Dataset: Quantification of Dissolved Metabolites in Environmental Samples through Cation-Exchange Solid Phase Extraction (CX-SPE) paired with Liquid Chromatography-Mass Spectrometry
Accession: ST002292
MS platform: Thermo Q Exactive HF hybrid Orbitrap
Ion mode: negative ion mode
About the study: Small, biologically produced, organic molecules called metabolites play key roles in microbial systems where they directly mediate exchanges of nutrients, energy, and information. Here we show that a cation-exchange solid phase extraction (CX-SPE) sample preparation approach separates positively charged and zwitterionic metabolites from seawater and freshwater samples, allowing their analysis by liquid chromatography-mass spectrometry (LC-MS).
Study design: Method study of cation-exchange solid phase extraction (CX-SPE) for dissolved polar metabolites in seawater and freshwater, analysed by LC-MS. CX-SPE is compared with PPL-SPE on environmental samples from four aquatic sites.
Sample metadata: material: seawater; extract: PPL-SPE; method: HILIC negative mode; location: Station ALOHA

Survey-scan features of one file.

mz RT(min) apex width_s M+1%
61.001 0.90 4.2e5 22 -
66.009 0.90 3.1e5 12 -
283.265 0.92 1.5e6 129 -
61.987 0.93 2.6e6 28 -
205.160 0.93 4.4e5 500 17
96.976 0.98 4.0e5 13 -
95.979 1.00 5.8e5 24 -
336.328 1.00 3.1e5 128 -
118.040 1.11 4.0e5 19 -
172.957 1.19 3.2e5 77 -
96.976 1.20 3.7e5 7 -
61.987 1.30 2.2e6 8 -
311.169 1.31 5.1e5 10 17
325.185 1.31 4.3e5 11 21
96.976 1.31 3.7e5 7 -
114.935 1.31 3.5e5 75 -
284.268 1.31 3.1e5 129 -
199.170 1.41 4.6e5 128 -
171.139 1.50 5.2e5 9 11
157.123 1.54 1.6e6 7 9
199.134 1.58 3.8e5 8 12
306.880 1.60 1.8e6 7 10
304.883 1.60 9.3e5 7 8
80.916 1.60 6.7e5 30 -
78.918 1.60 5.4e5 29 -
199.043 1.60 5.0e5 7 -
143.107 1.62 1.1e6 6 10
278.989 1.62 5.4e5 6 8
226.971 1.63 8.5e5 6 12
276.937 1.67 3.8e5 6 -
185.118 1.68 3.0e6 7 10
61.987 1.68 2.1e6 15 -
109.040 1.70 1.4e6 45 6
82.040 1.70 9.8e5 51 -
107.043 1.70 4.8e5 18 -
66.009 1.70 3.4e5 6 -
165.040 1.70 3.3e5 8 -
122.035 1.70 3.1e5 19 -
278.849 1.75 7.7e5 6 -
129.091 1.75 5.0e5 6 -
276.851 1.75 4.1e5 6 -
280.847 1.75 3.8e5 6 -
223.061 1.75 3.3e5 7 -
213.113 1.76 3.3e5 12 -
130.040 1.78 5.0e5 19 -
145.086 1.78 3.5e5 6 -
90.009 1.78 3.3e5 5 -
61.987 1.81 2.2e6 11 -
149.060 1.84 9.1e5 7 10
185.027 1.84 5.5e5 7 -
207.012 1.84 4.6e5 7 -
114.935 1.84 4.0e5 54 -
171.102 1.86 6.3e6 8 9
179.071 1.86 8.0e5 6 -
61.001 1.87 4.2e5 33 -
187.134 1.89 1.3e6 10 11
115.075 1.97 3.2e6 6 6
61.987 1.97 2.0e6 11 -
183.102 1.97 2.0e6 6 10
198.940 1.97 1.3e6 5 8
199.097 1.97 7.3e5 13 11
199.007 1.98 1.4e6 5 10
149.076 2.00 6.1e5 8 9
148.070 2.00 3.9e5 7 -
180.033 2.01 4.7e5 6 -
138.019 2.05 1.1e6 6 7
451.330 2.06 1.3e6 15 -
487.307 2.06 1.0e6 16 -
489.303 2.06 3.5e5 12 26
171.012 2.06 3.1e5 5 -
174.902 2.06 3.0e5 7 -
181.087 2.09 5.7e5 7 13
157.086 2.11 1.1e7 7 9
514.325 2.11 5.6e5 16 31
452.333 2.11 3.3e5 16 16
173.118 2.12 2.2e6 8 10
152.035 2.12 3.5e5 7 -
61.987 2.14 1.9e6 11 -
187.061 2.16 3.0e5 20 -
169.087 2.19 2.0e6 6 8
151.092 2.19 3.5e5 7 -
217.108 2.19 3.0e5 6 -
185.082 2.20 1.6e6 6 9
339.167 2.20 4.3e5 6 -
91.021 2.22 1.8e6 5 -
167.071 2.22 3.0e5 6 -
225.161 2.23 7.7e6 6 12
137.076 2.23 1.8e6 5 -
101.060 2.23 1.6e6 4 -
136.070 2.23 5.9e5 5 -
337.130 2.23 3.9e5 8 -
167.087 2.23 3.9e5 5 -
283.119 2.23 3.2e5 16 -
126.904 2.25 7.0e6 39 -
159.102 2.25 6.8e6 4 8
143.071 2.25 5.5e6 4 7
121.029 2.25 3.1e6 5 7
171.066 2.25 2.1e6 5 8
157.050 2.25 1.1e6 4 -
243.088 2.25 7.0e5 6 -
295.140 2.25 6.0e5 3 -
109.065 2.25 4.8e5 4 -
311.114 2.25 4.7e5 8 -
125.060 2.25 4.6e5 5 -
199.061 2.25 4.4e5 7 -
323.114 2.25 4.3e5 15 -
241.109 2.25 4.3e5 7 -
325.130 2.25 4.3e5 7 20
271.167 2.25 4.2e5 4 -
131.071 2.25 4.2e5 5 -
255.088 2.25 4.2e5 7 -
215.093 2.25 4.0e5 6 -
297.099 2.25 3.9e5 7 -
367.141 2.25 3.9e5 7 -
285.099 2.25 3.8e5 6 -
271.119 2.25 3.8e5 7 -
177.077 2.25 3.8e5 4 -
269.104 2.25 3.8e5 11 -
201.113 2.25 3.7e5 5 -
299.114 2.25 3.7e5 6 -
297.135 2.25 3.6e5 7 -
257.104 2.25 3.5e5 8 -
227.093 2.25 3.5e5 38 -
215.056 2.25 3.5e5 6 -
187.097 2.25 3.4e5 5 -
351.146 2.25 3.4e5 49 -
201.077 2.25 3.4e5 7 -
353.125 2.25 3.4e5 8 -
309.099 2.25 3.3e5 8 -
271.083 2.25 3.3e5 7 -
241.072 2.25 3.3e5 8 -
339.109 2.25 3.2e5 8 -
365.125 2.25 3.1e5 8 -
183.066 2.25 3.1e5 8 -
226.109 2.25 3.1e5 4 -
239.093 2.25 3.1e5 6 -
379.141 2.25 3.1e5 8 -
341.125 2.25 3.1e5 8 -
227.056 2.25 3.0e5 8 -
309.135 2.25 3.0e5 46 -
111.044 2.25 3.0e5 5 -
129.055 2.26 4.1e6 10 7
251.114 2.26 4.7e5 4 -
312.171 2.26 3.8e5 6 -
186.113 2.26 3.1e5 4 -
87.044 2.28 4.8e5 105 -
169.098 2.34 5.1e5 217 -
131.036 2.40 3.0e5 5 -
229.072 2.42 4.4e5 9 11
114.935 2.58 3.1e5 6 -
122.035 2.62 3.0e5 12 -
61.001 2.64 3.5e5 14 -
91.029 2.75 1.1e6 15 -
61.987 2.78 2.3e6 48 -
132.867 2.83 3.3e5 13 -
114.935 2.84 1.9e6 9 2
337.907 2.84 5.3e5 9 -
123.901 2.84 3.0e5 10 -
61.001 2.94 4.1e5 64 -
129.060 3.14 6.6e6 14 6
114.935 3.22 4.2e5 5 -
114.935 3.31 4.1e5 7 -
61.987 3.35 2.4e6 23 -
137.035 3.35 4.1e5 45 -
91.029 3.39 8.9e5 38 -
137.035 3.44 4.6e5 10 -
91.029 3.53 1.3e6 16 -
92.024 3.53 7.3e5 27 -
121.051 3.53 6.5e5 25 -
130.040 3.53 6.2e5 13 -
136.051 3.53 5.8e5 13 7
68.013 3.53 5.6e5 15 -
148.051 3.53 5.3e5 25 -
163.062 3.53 5.0e5 25 9
133.051 3.53 5.0e5 13 -
131.035 3.53 4.4e5 24 -
118.040 3.53 4.4e5 25 -
122.035 3.53 4.4e5 17 -
124.051 3.53 4.3e5 21 -
134.035 3.53 4.3e5 47 -
150.067 3.53 3.9e5 26 -
110.035 3.53 3.8e5 25 -
90.009 3.53 3.5e5 4 -
159.067 3.53 3.3e5 24 -
95.024 3.53 3.2e5 25 -
175.062 3.53 3.1e5 24 -
93.008 3.53 3.0e5 4 -
186.078 3.53 3.0e5 13 -
114.935 3.58 3.8e5 24 -
169.069 3.61 3.9e5 15 -
61.987 3.72 2.3e6 20 -
110.975 3.79 2.0e6 9 -
115.039 3.85 8.2e5 56 -
115.026 4.07 3.8e6 14 3
114.019 4.07 2.1e6 15 -
114.935 4.12 3.5e5 8 -
82.040 4.16 7.9e5 6 -
65.013 4.18 1.1e6 17 -
91.029 4.18 9.8e5 9 -
61.987 4.23 2.3e6 6 -
91.029 4.26 9.5e5 8 -
96.976 4.40 7.9e5 146 -
114.935 4.40 3.5e5 7 -
61.987 4.41 2.2e6 17 -
114.935 4.46 3.6e5 8 -
126.904 4.76 2.6e7 11 -
316.740 4.78 5.9e5 11 -
188.905 4.78 3.8e5 12 -
61.987 4.87 6.7e6 16 -
82.040 4.95 1.1e6 44 -
179.087 5.01 3.4e6 22 7
180.094 5.03 4.7e5 21 -
82.040 5.12 1.0e6 22 -
106.040 5.14 1.0e7 20 5
91.029 5.14 1.2e6 29 -
61.001 5.14 4.0e5 49 -
114.935 5.22 3.8e5 16 -
122.035 5.22 3.6e5 8 -
91.029 5.59 8.4e5 7 -
89.023 5.75 6.8e5 38 -
132.056 5.77 9.6e5 7 8
91.029 5.77 8.8e5 12 -
121.051 5.77 5.8e5 8 -
130.040 5.77 5.5e5 8 -
105.045 5.77 4.9e5 11 -
131.035 5.77 4.6e5 7 -
133.051 5.77 4.2e5 8 -
147.067 5.77 3.4e5 7 -
82.040 6.00 6.5e5 10 -
255.233 6.07 2.3e6 415 17
61.987 6.08 2.3e6 19 -
122.035 6.13 3.8e5 21 -
114.935 6.25 3.3e5 10 -
91.029 6.29 1.2e6 35 -
107.043 6.29 4.7e5 36 -
110.035 6.29 4.0e5 23 -
66.009 6.29 3.8e5 4 -
237.125 6.43 4.7e5 333 -
61.987 6.46 2.3e6 17 -
91.029 6.51 6.3e5 6 -
65.013 6.68 8.7e5 18 -
61.987 6.79 2.3e6 25 -
114.935 6.79 3.1e5 74 -
130.087 6.85 5.2e5 17 8
139.006 6.88 4.9e5 189 -
61.987 6.96 2.0e6 5 -
96.976 6.96 8.8e5 233 -
128.034 6.98 8.3e5 38 6
132.056 7.04 1.3e6 5 8
121.051 7.04 1.0e6 4 -
120.056 7.04 6.3e5 6 6
171.067 7.04 5.1e5 5 -
131.035 7.04 5.0e5 4 -
118.040 7.04 4.8e5 4 -
130.040 7.04 4.8e5 4 -
157.051 7.04 4.1e5 5 -
122.035 7.04 4.0e5 4 -
159.067 7.04 3.9e5 5 -
147.067 7.04 3.6e5 6 -
175.062 7.04 3.1e5 5 -
107.035 7.06 2.8e6 5 4
145.051 7.06 7.9e5 5 -
148.051 7.06 5.9e5 5 -
163.062 7.06 5.5e5 5 -
136.051 7.06 5.4e5 5 -
66.009 7.06 4.7e5 4 -
135.067 7.06 3.2e5 5 -
61.987 7.13 2.9e6 10 -
91.029 7.13 1.2e6 8 -
121.051 7.13 9.0e5 4 -
80.964 7.13 7.9e5 73 -
134.035 7.13 6.5e5 9 -
133.051 7.13 6.3e5 4 -
122.035 7.13 4.0e5 9 -
61.017 7.13 3.3e5 4 -
61.987 7.23 2.5e6 5 -
65.013 7.23 1.1e6 9 -
92.024 7.23 7.7e5 9 -
248.974 7.43 3.2e7 451 2
106.040 7.43 2.8e7 4 5
166.054 7.43 2.3e7 544 5
107.035 7.43 1.6e7 4 4
132.056 7.43 8.2e6 4 7
121.051 7.43 6.6e6 4 5
109.040 7.43 6.4e6 4 5
145.051 7.43 5.2e6 4 7
82.040 7.43 4.9e6 4 -
83.024 7.43 4.7e6 4 3
91.029 7.43 4.0e6 4 5
61.987 7.43 4.0e6 12 -
131.036 7.43 3.6e6 4 -
118.040 7.43 3.4e6 4 -
120.056 7.43 3.3e6 4 -
133.051 7.43 3.3e6 4 -
171.067 7.43 3.1e6 4 7
134.035 7.43 3.0e6 4 -
157.051 7.43 2.9e6 4 -
148.051 7.43 2.7e6 4 -
130.040 7.43 2.7e6 4 -
159.067 7.43 2.7e6 4 -
163.062 7.43 2.4e6 4 -
147.067 7.43 2.3e6 4 -
66.009 7.43 2.1e6 4 -
90.009 7.43 2.0e6 4 -
105.045 7.43 1.9e6 4 -
173.083 7.43 1.9e6 4 -
136.051 7.43 1.9e6 4 -
122.035 7.43 1.8e6 4 -
175.062 7.43 1.8e6 4 -
135.067 7.43 1.7e6 5 -
150.067 7.43 1.7e6 4 -
200.094 7.43 1.6e6 4 -
81.045 7.43 1.5e6 4 -
186.078 7.43 1.4e6 4 -
92.024 7.43 1.4e6 4 -
146.072 7.43 1.3e6 4 -
172.062 7.43 1.3e6 4 -
162.067 7.43 1.2e6 4 -
202.073 7.43 1.2e6 4 -
144.056 7.43 1.1e6 4 -
189.078 7.43 1.1e6 4 -
225.090 7.43 1.1e6 4 -
108.019 7.43 1.1e6 4 -
160.062 7.43 1.1e6 6 -
124.051 7.43 1.1e6 4 -
198.078 7.43 1.1e6 4 -
177.078 7.43 1.0e6 4 -
108.056 7.43 1.0e6 4 -
95.024 7.43 1.0e6 4 -
68.013 7.43 9.7e5 4 -
149.046 7.43 9.5e5 4 -
134.072 7.43 9.4e5 4 -
184.062 7.43 9.1e5 4 -
119.024 7.43 8.7e5 4 -
138.067 7.43 8.7e5 4 -
179.057 7.43 8.4e5 6 -
187.062 7.43 8.1e5 4 -
133.040 7.43 7.9e5 4 -
185.083 7.43 7.8e5 4 -
216.089 7.43 7.5e5 4 -
161.046 7.43 7.4e5 4 -
201.078 7.43 7.3e5 4 -
112.040 7.43 6.9e5 4 -
174.078 7.43 6.6e5 5 -
190.073 7.43 6.5e5 4 -
158.046 7.43 6.3e5 4 -
161.083 7.43 6.3e5 4 -
96.959 7.43 6.1e5 4 -
160.051 7.43 6.1e5 4 -
110.035 7.43 6.0e5 4 -
135.056 7.43 6.0e5 4 -
210.078 7.43 5.9e5 4 -
191.094 7.43 5.9e5 6 -
97.040 7.43 5.8e5 4 -
174.067 7.43 5.8e5 8 -
94.040 7.43 5.8e5 5 -
104.024 7.43 5.7e5 7 -
151.062 7.43 5.4e5 5 -
146.035 7.43 5.3e5 5 -
93.008 7.43 5.2e5 4 -
116.024 7.43 5.2e5 4 -
158.072 7.43 5.1e5 5 -
203.094 7.43 5.1e5 4 -
228.089 7.43 5.0e5 4 -
96.056 7.43 4.9e5 4 -
206.047 7.43 4.8e5 406 -
173.046 7.43 4.8e5 4 -
204.089 7.43 4.7e5 4 -
183.067 7.43 4.7e5 4 -
110.071 7.43 4.7e5 4 -
111.055 7.43 4.5e5 4 -
162.078 7.43 4.3e5 5 -
67.029 7.43 4.3e5 4 -
377.143 7.43 4.2e5 132 -
164.082 7.43 4.1e5 4 -
255.100 7.43 4.0e5 5 -
65.997 7.43 4.0e5 4 -
165.078 7.43 4.0e5 4 -
117.019 7.43 4.0e5 4 -
156.056 7.43 4.0e5 4 -
199.074 7.43 4.0e5 6 -
176.083 7.43 4.0e5 5 -
137.035 7.43 3.9e5 4 -
89.013 7.43 3.9e5 4 -
84.019 7.43 3.9e5 6 -
201.089 7.43 3.9e5 8 -
205.073 7.43 3.8e5 6 -
196.064 7.43 3.8e5 4 -
188.057 7.43 3.8e5 5 -
139.051 7.43 3.8e5 5 -
243.100 7.43 3.7e5 6 -
211.074 7.43 3.6e5 6 -
164.046 7.43 3.5e5 4 -
188.094 7.43 3.5e5 6 -
200.058 7.43 3.5e5 6 -
143.035 7.43 3.5e5 4 -
125.035 7.43 3.5e5 4 -
239.106 7.43 3.5e5 4 -
241.085 7.43 3.5e5 4 -
111.019 7.43 3.4e5 4 -
